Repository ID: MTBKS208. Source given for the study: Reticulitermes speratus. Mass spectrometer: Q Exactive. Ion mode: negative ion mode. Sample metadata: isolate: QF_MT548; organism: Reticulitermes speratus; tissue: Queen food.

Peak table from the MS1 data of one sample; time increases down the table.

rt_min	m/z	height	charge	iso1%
20.41	506.8063	2.6e4	-	-
20.41	438.2467	2.5e4	-	-
20.41	482.8144	2.1e4	-	-
20.41	521.2753	2.0e4	-	-
20.41	251.9835	1.8e4	-	-
20.41	453.2536	1.7e4	-	-
20.41	434.8213	1.5e4	-	-
20.41	458.8611	1.5e4	-	-
20.41	434.8955	1.5e4	-	-
20.45	491.2993	8.9e4	1	29
20.45	523.2490	8.7e4	-	-
20.45	585.2156	7.9e4	-	-
20.45	399.3307	7.7e4	-	-
20.45	749.6113	7.1e4	1	42
20.45	584.2079	6.3e4	-	-
20.45	469.3048	5.6e4	1	48
20.45	429.2566	4.8e4	-	-
20.45	733.6384	3.6e4	-	-
20.45	646.1792	3.2e4	-	-
20.45	456.2759	3.0e4	-	-
20.45	652.1974	2.4e4	-	-
20.45	344.9809	2.0e4	-	-
20.45	539.2107	2.0e4	-	-
20.45	413.2826	1.4e4	-	-
20.45	668.1725	1.4e4	-	-
20.45	242.1770	9.5e3	-	-
20.49	480.9932	1.4e4	-	-
20.49	434.1679	9.7e3	-	-
20.53	335.8638	7.6e4	-	-
20.53	506.7808	6.9e4	-	-
20.53	475.8117	6.3e4	-	-
20.53	351.8698	5.9e4	-	-
20.53	290.8552	5.1e4	-	-
20.53	348.8719	5.0e4	-	-
20.53	306.8605	4.4e4	-	-
20.53	392.8720	4.3e4	-	-
20.53	381.8603	3.7e4	-	-
20.53	566.7761	2.7e4	-	-
20.53	605.7346	2.2e4	-	-
20.53	311.8533	1.7e4	-	-
